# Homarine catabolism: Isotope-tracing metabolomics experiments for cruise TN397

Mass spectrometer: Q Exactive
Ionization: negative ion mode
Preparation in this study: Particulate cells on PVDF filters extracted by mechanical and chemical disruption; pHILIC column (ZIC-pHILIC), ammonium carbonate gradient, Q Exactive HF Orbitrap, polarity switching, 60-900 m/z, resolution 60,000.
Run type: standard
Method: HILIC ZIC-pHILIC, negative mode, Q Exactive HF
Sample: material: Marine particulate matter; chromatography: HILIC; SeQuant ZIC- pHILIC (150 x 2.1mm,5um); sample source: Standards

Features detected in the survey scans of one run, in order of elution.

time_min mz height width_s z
2.29 61.0431 9.4e4 9 -
2.29 214.0807 9.4e4 21 -
2.29 157.0115 8.6e4 22 -
2.29 109.0508 8.6e4 7 -
2.30 80.9157 5.2e5 5 -
2.30 169.0975 2.5e5 21 -
2.30 145.0861 1.1e5 6 -
2.30 119.0342 9.3e4 21 -
2.32 61.0013 3.7e5 13 -
2.32 90.9702 9.0e4 12 -
2.33 157.0503 4.9e5 9 -
2.33 113.0597 4.3e5 7 -
2.33 333.1194 2.3e5 5 -
2.33 316.1517 1.1e5 8 -
2.33 203.0933 8.0e4 59 -
2.35 319.1401 1.6e5 7 -
2.38 170.0816 6.5e4 7 -
2.38 146.9650 5.1e4 18 -
2.41 139.0504 5.8e4 11 -
2.41 222.9697 4.3e4 13 -
2.41 134.0588 4.2e4 10 -
2.41 124.0386 4.1e4 7 -
2.43 185.0451 1.7e5 16 -
2.43 97.0647 6.9e4 10 -
2.46 121.0509 5.3e5 28 -
2.46 122.0349 4.0e5 10 -
2.46 76.0028 1.5e5 7 -
2.46 112.0393 8.0e4 21 -
2.46 117.0448 7.9e4 11 -
2.46 115.0291 7.9e4 9 -
2.46 121.0591 7.5e4 10 -
2.46 138.0298 7.4e4 17 -
2.46 117.0198 7.2e4 11 -
2.46 143.0355 6.2e4 6 -
2.46 201.0775 6.0e4 18 -
2.46 196.0625 5.6e4 14 -
2.46 176.0824 5.6e4 15 -
2.46 237.0895 4.3e4 10 -
2.47 164.0458 6.1e4 17 -
2.47 239.1401 4.3e4 9 -
2.47 215.0096 4.0e4 14 -
2.49 115.0058 4.0e4 24 -
2.50 187.0733 5.5e4 28 -
2.50 336.3279 5.1e4 13 -
2.52 61.0046 6.9e4 11 -
2.52 155.0354 6.4e4 8 -
2.52 115.0026 5.1e4 13 -
2.53 239.1130 4.6e4 55 -
2.55 61.0174 5.2e5 8 -
2.55 80.9157 4.7e5 17 -
2.55 131.0352 2.5e5 13 -
2.55 248.7664 5.2e4 16 -
2.55 96.0192 4.3e4 17 -
2.55 79.9562 4.3e4 11 -
2.55 178.0615 4.0e4 6 -
2.59 97.0647 5.9e4 5 -
2.61 61.0268 1.0e5 10 -
2.63 116.9334 7.1e4 27 -
2.63 100.0029 6.3e4 32 -
2.64 114.9352 1.8e5 12 -
2.64 214.0801 7.6e4 25 -
2.64 68.0242 6.4e4 15 -
2.64 179.0569 5.5e4 19 -
2.64 337.9064 5.3e4 13 -
2.66 139.0504 6.3e4 15 -
2.67 93.0195 5.2e4 7 -
2.67 143.0354 4.0e4 12 -
2.69 199.0735 5.7e4 24 -
2.70 199.1699 6.0e4 23 -
2.70 61.0093 5.3e4 23 -
2.72 107.0433 5.2e5 6 -
2.72 122.0349 3.9e5 9 -
2.72 94.0035 8.9e4 13 -
2.72 112.0142 7.8e4 41 -
2.72 188.0574 7.1e4 7 -
2.72 96.0444 4.7e4 12 -
2.72 149.0542 4.0e4 8 -
2.73 131.0352 3.3e5 5 -
2.73 125.0710 4.0e4 7 -
2.75 117.0196 4.8e4 5 -
2.76 228.0696 5.4e4 21 -
2.76 80.0242 4.7e4 28 -
2.78 76.9868 3.0e5 6 -
2.82 107.0491 4.9e4 12 -
2.84 157.0113 5.8e4 27 -
2.84 483.1734 4.8e4 14 -
2.85 105.0447 5.4e5 10 -
2.85 131.0352 4.1e5 7 -
2.85 117.0189 5.6e4 18 -
2.85 473.2831 4.9e4 11 -
2.85 189.0888 4.3e4 4 -
2.85 112.0506 4.2e4 9 -
2.85 176.0936 4.1e4 12 -
2.87 239.1399 6.7e4 17 -
2.92 121.0590 6.3e4 24 -
2.92 90.9702 4.1e4 9 -
2.93 304.0789 3.0e5 42 1
2.93 279.0569 7.4e4 29 -
2.93 311.1693 5.1e4 6 -
2.95 93.0334 3.3e5 12 -
2.95 285.0730 8.9e4 34 -
2.95 201.0889 5.2e4 16 -
2.95 222.9698 4.3e4 5 -
2.95 226.9729 4.2e4 6 -
2.96 122.0349 3.2e5 8 -
2.96 115.0026 4.9e4 8 -
2.98 137.0711 6.9e4 8 -
2.98 139.0504 5.8e4 12 -
2.99 158.0716 7.0e4 23 -
2.99 143.0705 5.8e4 19 -
2.99 83.0127 4.6e4 5 -
3.01 277.0599 1.8e5 34 -
3.01 116.9275 1.7e5 81 -
3.01 242.0865 1.0e5 7 -
3.01 174.0666 9.3e4 20 -
3.01 61.0275 8.2e4 5 -
3.01 117.0447 6.1e4 23 -
3.01 169.0513 5.7e4 32 -
3.01 227.2016 5.5e4 7 -
3.01 111.0441 4.6e4 13 -
3.01 191.0568 4.1e4 6 -
3.02 452.1714 7.7e4 34 -
3.02 141.0548 6.0e4 21 -
3.02 228.0697 5.0e4 16 -
3.04 143.0354 6.1e4 16 -
3.05 214.0808 8.3e4 16 -
3.05 127.0391 5.7e4 27 -
3.07 126.0380 2.5e5 35 -
3.07 213.0736 8.8e4 7 -
3.07 109.9409 6.1e4 59 -
3.07 116.0424 5.7e4 11 -
3.08 146.0464 8.3e4 10 -
3.08 125.0710 5.5e4 21 -
3.08 187.0733 5.3e4 15 -
3.08 238.1276 5.1e4 13 -
3.08 228.0888 4.9e4 21 -
3.08 93.0195 4.8e4 22 -
3.08 100.0029 4.7e4 12 -
3.10 122.0349 3.9e5 8 -
3.10 61.0020 2.2e5 4 -
3.10 84.0191 1.5e5 12 -
3.10 127.0503 1.2e5 16 -
3.10 225.0892 8.5e4 33 -
3.10 85.0396 8.0e4 39 -
3.10 188.0573 6.5e4 23 -
3.10 117.0194 6.3e4 17 -
3.10 101.0345 6.1e4 15 -
3.11 138.0300 8.1e4 17 -
3.11 115.0291 7.6e4 38 -
3.11 211.0733 6.3e4 5 -
3.13 76.9868 2.2e5 14 -
3.14 134.0588 7.6e4 18 -
3.16 79.9562 4.8e4 8 -
3.16 279.0568 4.7e4 6 -
3.16 226.9711 4.0e4 9 -
3.17 84.0443 1.0e5 90 -
3.17 156.0559 8.6e4 38 -
3.17 199.0734 7.1e4 28 -
3.17 71.0127 6.1e4 6 -
3.17 159.0302 6.0e4 6 -
3.17 119.0354 5.6e4 7 -
3.17 178.0726 4.4e4 8 -
3.17 230.1046 4.1e4 9 -
3.22 61.0174 4.0e5 19 -
3.22 176.0572 4.7e4 8 -
3.24 107.0491 4.4e4 14 -
3.25 112.0506 7.0e4 7 -
3.27 61.0270 1.1e5 15 -
3.28 116.0423 4.1e4 6 -
3.30 95.9750 7.1e4 85 -
3.30 238.1277 4.6e4 8 -
3.31 61.0368 8.6e4 11 -
3.31 139.9372 6.1e4 48 -
3.31 116.0343 4.3e4 9 -
3.33 214.0782 5.6e4 5 -
3.34 325.1849 6.1e4 8 -
3.37 176.0823 6.5e4 36 -
3.37 93.0195 6.4e4 15 -
3.39 68.0242 7.3e4 8 -
3.39 138.0295 5.9e4 7 -
3.39 119.0354 5.0e4 10 -
3.40 107.0369 1.3e5 28 -
3.40 139.0504 7.6e4 26 -
3.40 83.0433 6.5e4 8 -
3.40 221.1544 4.9e4 11 -
3.40 249.1783 4.4e4 6 -
3.42 191.0933 1.1e5 7 -
3.42 110.9746 6.3e4 8 -
3.42 228.0887 6.2e4 7 -
3.42 211.0735 4.8e4 12 -
3.42 96.0444 4.5e4 5 -
3.44 87.0188 8.4e4 21 -
3.44 174.0666 6.4e4 17 -
3.44 110.9569 5.6e4 5 -
3.44 100.0029 5.0e4 15 -
3.45 196.0624 6.0e4 8 -
3.45 227.2017 4.5e4 12 -
3.45 249.0478 4.2e4 6 -
3.47 238.1274 4.9e4 15 -
3.48 139.0697 6.7e4 22 -
